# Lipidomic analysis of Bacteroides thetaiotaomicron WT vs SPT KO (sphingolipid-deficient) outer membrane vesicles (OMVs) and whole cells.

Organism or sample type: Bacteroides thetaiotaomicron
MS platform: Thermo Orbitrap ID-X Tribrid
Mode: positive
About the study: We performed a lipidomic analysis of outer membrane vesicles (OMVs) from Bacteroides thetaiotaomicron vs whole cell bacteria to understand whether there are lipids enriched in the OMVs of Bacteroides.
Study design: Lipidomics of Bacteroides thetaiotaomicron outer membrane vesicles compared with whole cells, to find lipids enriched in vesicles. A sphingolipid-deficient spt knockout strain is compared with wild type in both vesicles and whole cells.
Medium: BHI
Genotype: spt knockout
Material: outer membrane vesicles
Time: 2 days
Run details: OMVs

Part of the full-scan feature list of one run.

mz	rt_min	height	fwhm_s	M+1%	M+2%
921.610	7.20	9.4e4	16	68	-
463.309	7.20	8.9e4	13	28	-
477.325	7.20	6.0e4	14	-	-
505.308	7.21	1.8e5	3	34	-
907.643	7.22	3.4e5	3	58	22
484.379	7.22	1.6e5	3	35	-
806.664	7.22	1.3e5	3	60	-
854.700	7.22	1.2e5	2	66	-
653.441	7.22	1.1e5	3	42	-
955.679	7.22	1.0e5	2	71	-
711.495	7.22	8.4e4	3	39	-
499.348	7.22	7.1e4	15	-	-
349.347	7.22	1.4e5	3	24	-
541.446	7.22	6.7e4	3	26	-
935.674	7.22	5.2e4	3	76	-
367.336	7.23	1.3e5	3	25	-
439.355	7.24	4.0e5	3	35	5
495.441	7.24	3.3e5	4	31	8
755.471	7.24	1.9e5	4	44	12
299.258	7.24	9.9e4	4	-	-
793.418	7.24	7.0e4	4	39	-
777.453	7.24	6.7e4	4	45	-
772.498	7.24	1.9e5	4	36	-
1224.817	7.26	1.7e5	3	82	34
904.484	7.26	6.9e4	4	47	-
842.579	7.26	2.6e5	2	60	16
828.498	7.26	1.6e5	7	47	10
599.463	7.26	1.5e5	3	43	-
693.531	7.26	9.5e4	6	-	-
966.454	7.26	8.7e4	4	36	-
564.496	7.26	6.6e4	4	44	-
890.468	7.27	2.1e5	7	49	13
952.439	7.27	1.2e5	3	43	-
540.426	7.27	1.2e5	3	37	-
524.504	7.27	1.1e5	4	36	-
958.456	7.27	5.8e4	3	48	-
536.465	7.29	3.0e5	3	32	-
514.483	7.29	1.3e5	3	37	-
694.033	7.29	7.6e4	6	-	-
649.502	7.30	7.4e4	4	48	-
680.450	7.30	2.0e5	4	43	-
541.387	7.30	1.1e5	6	44	-
579.402	7.30	7.2e4	10	34	-
523.436	7.31	4.0e5	5	35	9
451.357	7.32	3.8e5	3	32	6
909.658	7.32	8.8e4	7	-	-
598.481	7.32	1.4e5	3	37	-
576.499	7.32	5.3e4	3	-	-
586.504	7.33	2.2e5	8	40	9
551.467	7.33	6.1e4	8	43	-
663.507	7.33	5.6e4	5	59	-
449.360	7.34	9.3e4	2	-	-
682.448	7.34	8.3e4	3	40	-
695.534	7.34	2.4e5	3	39	-
427.378	7.34	6.8e4	4	29	-
666.471	7.35	7.2e4	4	49	-
513.397	7.36	1.2e5	3	38	-
469.368	7.37	1.3e5	4	36	-
451.321	7.38	5.7e4	3	45	-
512.431	7.38	2.2e5	3	30	-
810.550	7.38	7.6e4	4	42	-
467.292	7.39	2.9e5	3	29	-
445.310	7.39	1.7e5	3	29	-
511.436	7.40	9.3e4	4	-	-
634.444	7.40	7.1e4	3	43	-
570.473	7.40	5.8e4	3	-	-
713.523	7.41	1.4e5	2	37	-
454.867	7.41	1.1e5	58	-	-
450.873	7.41	7.4e4	30	-	-
551.329	7.42	9.9e4	2	33	-
740.461	7.42	6.4e4	2	61	-
481.425	7.43	3.9e5	3	28	7
728.379	7.43	2.7e5	4	38	10
695.471	7.43	1.4e5	3	39	-
594.479	7.43	1.3e5	6	-	-
720.413	7.43	1.2e5	4	46	-
742.395	7.43	1.1e5	3	35	-
548.465	7.43	8.1e4	2	-	-
510.488	7.43	7.8e4	4	54	-
833.428	7.43	6.6e4	2	-	-
729.470	7.43	6.4e4	2	73	-
771.458	7.43	6.1e4	3	42	-
1243.882	7.43	5.8e4	2	-	-
641.418	7.43	5.6e4	2	76	-
810.382	7.43	5.4e4	4	55	-
723.387	7.43	5.1e4	3	-	-
660.391	7.44	2.8e5	3	42	-
666.408	7.44	2.4e5	3	35	-
706.397	7.44	2.3e5	3	42	-
689.454	7.44	1.9e5	3	43	-
757.442	7.44	1.6e5	3	50	-
735.460	7.44	1.5e5	3	42	-
790.349	7.44	1.2e5	4	34	-
796.366	7.44	9.2e4	4	48	-
749.477	7.44	7.2e4	4	44	-
655.949	7.44	6.9e4	2	80	-
804.365	7.44	6.4e4	3	50	-
677.932	7.44	5.9e4	2	-	-
832.338	7.44	5.7e4	3	54	-
764.350	7.44	5.6e4	3	-	-
734.396	7.44	5.5e4	4	-	-
819.412	7.44	7.9e4	3	44	-
562.481	7.44	6.6e4	4	-	-
271.227	7.44	5.8e4	3	-	-
825.429	7.44	5.7e4	4	-	-
859.539	7.45	8.3e4	4	59	-
593.475	7.45	2.9e5	6	-	-
702.214	7.45	2.0e5	3	60	41
453.394	7.46	4.1e5	6	27	5
963.784	7.46	1.2e5	2	66	-
354.373	7.46	1.0e5	3	-	-
603.460	7.46	5.6e4	8	-	-
488.431	7.47	2.4e5	4	32	-
911.695	7.47	2.3e5	4	55	21
285.242	7.47	1.2e5	4	20	-
509.360	7.47	1.2e5	5	34	-
489.334	7.47	1.9e5	6	33	-
243.196	7.47	7.9e4	3	-	-
547.473	7.47	6.7e4	4	35	-
821.535	7.48	4.0e5	7	-	-
594.507	7.48	3.0e5	3	36	-
817.523	7.48	7.7e4	3	142	-
921.474	7.48	7.5e4	7	-	-
828.514	7.48	7.2e4	2	-	-
981.473	7.48	6.9e4	6	-	-
906.490	7.48	5.2e4	4	-	-
572.525	7.49	1.1e5	3	44	-
505.329	7.49	7.2e4	4	50	-
722.552	7.49	6.9e4	5	32	-
546.473	7.49	6.8e4	2	-	-
786.513	7.49	3.5e5	4	39	13
769.487	7.49	3.0e5	4	42	11
467.352	7.49	1.3e5	4	36	-
791.469	7.49	1.0e5	4	39	-
299.258	7.49	9.0e4	5	-	-
807.433	7.50	1.1e5	5	44	-
552.197	7.50	6.6e4	3	48	-
505.290	7.53	9.4e4	3	32	-
842.513	7.53	3.2e5	7	39	-
966.454	7.53	1.8e5	7	59	19
918.499	7.53	1.2e5	7	54	-
839.505	7.53	1.1e5	2	55	-
483.345	7.53	5.4e4	9	38	-
904.484	7.54	3.7e5	7	47	-
538.520	7.54	1.8e5	7	37	-
612.496	7.54	1.5e5	3	33	-
980.470	7.54	1.4e5	7	-	-
822.538	7.54	1.2e5	7	-	-
972.471	7.54	1.0e5	6	50	-
818.025	7.54	1.0e5	2	-	-
828.514	7.54	8.9e4	2	87	-
635.461	7.54	8.5e4	3	-	-
505.387	7.54	8.4e4	7	31	-
494.566	7.54	7.7e4	3	30	-
986.487	7.54	7.6e4	7	54	-
578.512	7.55	7.9e4	7	35	-
651.426	7.55	6.4e4	4	-	-
595.468	7.55	6.0e4	3	39	-
537.451	7.55	1.4e5	7	31	-
553.390	7.56	4.1e5	3	40	24
968.789	7.57	3.0e5	3	83	21
709.549	7.57	3.0e5	3	31	8
694.466	7.57	2.2e5	5	38	15
1077.972	7.57	1.4e5	2	78	31
566.455	7.57	1.2e5	3	28	-
663.507	7.57	1.0e5	4	46	-
581.562	7.57	1.0e5	6	-	-
572.489	7.58	1.6e5	8	-	-
516.426	7.59	6.6e4	3	31	-
579.546	7.59	1.7e5	4	41	-
521.381	7.59	7.2e4	3	-	-
569.385	7.60	2.1e5	3	32	-
677.523	7.60	1.6e5	5	40	-
648.460	7.60	1.2e5	7	43	-
564.430	7.60	1.2e5	3	23	-
573.492	7.60	5.5e4	9	-	-
698.498	7.61	1.2e5	3	47	-
617.475	7.61	9.8e4	7	-	-
428.852	7.61	8.7e4	9	-	-
298.894	7.61	6.2e4	9	-	-
426.879	7.61	6.8e4	68	-	-
503.455	7.63	2.7e5	3	27	-
519.402	7.63	2.0e5	8	40	-
539.526	7.63	8.0e4	4	27	-
777.474	7.65	6.0e4	7	-	-
875.416	7.65	5.4e4	6	-	-
567.406	7.65	1.5e5	6	35	-
665.556	7.65	6.6e4	2	-	-
401.223	7.65	5.8e4	8	-	-
518.319	7.67	9.2e4	10	-	-
564.394	7.67	5.5e4	3	-	-
525.451	7.68	1.1e5	4	-	-
1049.857	7.68	5.6e4	4	63	-
517.317	7.69	2.7e5	13	-	-
548.429	7.69	1.4e5	5	-	-
560.489	7.69	9.6e4	6	-	-
561.489	7.69	7.8e4	6	-	-
889.434	7.69	5.2e4	2	-	-
562.481	7.70	1.1e5	4	37	-
901.415	7.70	8.6e4	3	-	-
915.431	7.70	7.1e4	6	-	-
477.325	7.70	5.1e4	9	-	-
684.497	7.70	3.2e5	2	66	-
695.487	7.70	2.7e5	3	79	-
669.965	7.70	2.6e5	2	78	-
833.428	7.70	2.2e5	6	51	-
586.541	7.70	2.0e5	3	30	-
706.479	7.70	1.8e5	3	71	-
839.445	7.70	1.8e5	3	37	-
785.473	7.70	1.7e5	3	48	-
847.444	7.70	1.7e5	3	35	-
868.599	7.70	1.2e5	3	53	-
394.215	7.70	1.1e5	3	48	-
1330.039	7.70	1.0e5	2	83	-
703.972	7.70	9.8e4	3	-	-
766.466	7.70	9.7e4	3	-	-
1366.922	7.70	9.0e4	2	68	-
709.933	7.70	8.9e4	3	118	-
737.464	7.70	8.6e4	3	99	-
1050.229	7.70	8.4e4	2	-	-
788.447	7.70	8.2e4	7	-	-
1002.727	7.70	7.9e4	2	-	-
853.461	7.70	7.6e4	7	44	-
1013.716	7.70	6.4e4	2	-	-
1038.706	7.70	5.9e4	2	-	-
1069.691	7.70	5.4e4	2	-	-
371.212	7.70	5.4e4	6	-	-
771.960	7.70	5.3e4	2	-	-
943.404	7.70	5.3e4	7	-	-
757.429	7.70	5.3e4	3	-	-
1092.936	7.70	5.1e4	3	66	-
524.504	7.71	3.1e5	3	34	-
720.413	7.71	2.5e5	3	42	-
763.491	7.71	2.2e5	6	37	-
1300.975	7.71	2.1e5	2	71	37
680.956	7.71	2.0e5	3	82	-
691.947	7.71	1.5e5	2	80	-
810.382	7.71	9.7e4	3	38	-
600.520	7.71	9.0e4	4	37	-
1322.957	7.71	8.2e4	2	88	-
1035.195	7.71	7.4e4	2	79	-
698.942	7.71	6.7e4	3	-	-
725.941	7.71	6.7e4	2	-	-
1293.894	7.71	6.3e4	2	77	-
818.380	7.71	6.1e4	3	41	-
509.351	7.71	6.0e4	10	-	-
688.939	7.71	5.4e4	2	113	-
778.366	7.71	5.4e4	4	-	-
824.398	7.71	5.3e4	4	-	-
674.407	7.72	2.8e5	4	39	-
742.395	7.72	2.8e5	3	40	-
680.424	7.72	2.6e5	3	41	-
734.429	7.72	1.3e5	5	41	-
1271.912	7.72	1.2e5	2	81	57
804.365	7.72	1.1e5	3	53	-
379.248	7.72	1.1e5	3	-	-
756.410	7.72	1.0e5	3	-	-
655.433	7.72	6.6e4	3	66	-
495.335	7.72	6.3e4	6	-	-
356.680	7.72	5.5e4	3	-	-
937.387	7.72	5.1e4	7	-	-
758.018	7.72	1.5e5	5	99	-
754.979	7.72	8.0e4	3	52	-
521.258	7.72	6.0e4	7	-	-
740.473	7.72	5.8e4	2	87	-
271.227	7.73	3.4e5	6	19	-
576.496	7.73	1.6e5	4	47	-
607.491	7.73	1.0e5	6	58	-
776.991	7.73	7.9e4	4	85	-
554.514	7.73	7.6e4	4	-	-
783.454	7.73	7.4e4	4	-	-
769.009	7.74	7.0e4	5	74	-
780.000	7.74	5.7e4	5	66	-
612.520	7.74	5.2e4	14	-	-
285.242	7.74	2.5e5	3	21	-
552.536	7.74	2.3e5	4	48	-
980.470	7.74	2.0e5	4	48	17
257.211	7.74	1.5e5	3	-	-
754.477	7.74	8.7e4	4	-	-
935.490	7.74	8.1e4	3	47	-
592.528	7.74	6.4e4	3	-	-
851.014	7.74	5.8e4	3	-	-
918.499	7.75	4.0e5	4	50	15
856.529	7.75	3.0e5	4	46	13
523.376	7.75	2.7e5	7	31	-
994.486	7.75	1.6e5	4	48	-
831.539	7.75	1.6e5	2	88	-
842.530	7.75	1.3e5	3	85	-
932.515	7.75	1.3e5	4	40	-
743.486	7.75	1.1e5	4	76	-
986.487	7.75	1.1e5	3	44	-
854.022	7.75	7.6e4	2	54	-
1000.502	7.75	7.5e4	4	39	-
925.711	7.76	3.3e5	10	62	25
805.484	7.76	1.3e5	3	50	-
485.420	7.76	1.3e5	6	45	-
1048.457	7.76	5.6e4	3	-	-
783.502	7.76	3.4e5	4	47	13
649.476	7.76	3.0e5	6	44	-
644.521	7.76	1.5e5	6	-	-
299.258	7.77	2.2e5	3	20	-
821.449	7.77	1.3e5	4	46	-
243.196	7.77	1.0e5	3	-	-
600.568	7.78	1.8e5	2	-	-
583.470	7.78	1.7e5	4	45	-
723.565	7.78	9.2e4	4	51	-
1109.013	7.78	8.4e4	2	-	-
1106.951	7.78	6.0e4	3	87	-
313.274	7.78	5.3e4	7	-	-
390.371	7.79	1.6e5	3	25	-
450.349	7.79	8.1e4	3	35	-
931.878	7.79	5.3e4	2	55	-
684.483	7.79	5.3e4	3	-	-
662.501	7.79	1.3e5	3	46	-
691.539	7.81	1.3e5	7	40	-
609.484	7.81	1.5e5	6	-	-
352.925	7.81	9.4e4	9	-	-
645.524	7.81	7.3e4	3	-	-
428.852	7.81	6.7e4	9	-	-
795.400	7.81	5.3e4	3	-	-
698.499	7.82	3.7e5	3	48	12
665.441	7.82	1.9e5	4	47	-
733.429	7.82	9.7e4	6	-	-
671.459	7.82	7.6e4	4	43	-
708.481	7.83	2.4e5	4	-	-
592.463	7.83	1.1e5	6	-	-
488.900	7.83	5.1e4	13	-	-
284.937	7.83	5.1e4	11	-	-
580.470	7.83	3.3e5	7	33	-
626.467	7.83	1.7e5	4	39	-
677.523	7.83	1.6e5	5	40	-
597.484	7.83	1.5e5	6	-	-
586.504	7.83	9.2e4	7	36	-
474.884	7.83	6.9e4	9	-	-
470.840	7.83	5.2e4	8	-	-
694.454	7.84	8.6e4	2	42	-
899.571	7.84	5.4e4	4	64	-
640.482	7.85	8.7e4	3	39	-
996.821	7.85	8.2e4	6	67	-
600.568	7.85	2.2e5	3	32	-
545.524	7.85	5.9e4	3	-	-
551.467	7.85	5.5e4	7	-	-
591.460	7.87	2.5e5	7	-	-
614.535	7.87	8.9e4	10	49	-
442.868	7.89	7.7e4	10	-	-
595.481	7.89	6.2e4	3	44	-
449.376	7.89	5.9e4	2	-	-
504.838	7.89	5.3e4	12	-	-
598.488	7.89	5.3e4	6	-	-
622.538	7.91	3.9e5	3	39	11
579.460	7.91	3.5e5	4	30	-
528.462	7.91	1.6e5	6	-	-
495.489	7.91	1.3e5	5	43	-
802.463	7.91	1.1e5	8	51	-
576.466	7.91	9.7e4	3	-	-
719.492	7.91	7.9e4	7	-	-
921.448	7.91	6.7e4	7	-	-
957.419	7.91	6.6e4	7	-	-
951.726	7.91	6.3e4	4	59	-
709.503	7.92	3.8e5	3	45	-
847.444	7.92	2.9e5	9	43	13
853.461	7.92	2.3e5	7	36	-
861.459	7.92	2.3e5	7	-	-
799.489	7.92	2.2e5	7	-	-
541.429	7.92	2.1e5	2	36	-
717.987	7.92	1.7e5	2	-	-
721.498	7.92	1.3e5	2	-	-
1358.069	7.92	1.3e5	2	90	-
751.981	7.92	1.3e5	2	71	-
1071.252	7.92	1.2e5	2	73	-
600.556	7.92	1.1e5	3	39	-
915.431	7.92	1.0e5	9	55	-
929.446	7.92	9.7e4	7	-	-
889.432	7.92	9.3e4	3	-	-
951.402	7.92	9.3e4	7	44	-
754.488	7.92	8.9e4	2	91	-
1067.742	7.92	7.9e4	2	-	-
1060.763	7.92	6.6e4	2	-	-
865.455	7.92	6.5e4	2	-	-
1104.746	7.92	6.3e4	2	116	-
965.418	7.92	6.3e4	7	-	-
388.223	7.92	6.2e4	7	-	-
1048.768	7.92	6.2e4	3	-	-
864.433	7.92	6.1e4	7	-	-
785.975	7.92	6.0e4	6	-	-
1417.999	7.92	5.1e4	2	-	-
758.989	7.92	5.1e4	6	-	-
401.223	7.93	1.4e5	3	34	-
359.247	7.93	1.2e5	3	-	-
780.482	7.93	1.2e5	7	-	-
545.418	7.93	9.5e4	4	37	-
635.362	7.93	9.4e4	6	45	-
867.476	7.93	9.3e4	9	-	-
791.490	7.93	8.5e4	7	48	-
378.220	7.93	7.3e4	7	46	-
574.504	7.93	7.1e4	6	-	-
806.467	7.93	6.5e4	2	-	-
870.452	7.93	5.7e4	4	-	-
903.448	7.93	5.3e4	7	-	-
875.474	7.93	5.3e4	3	-	-
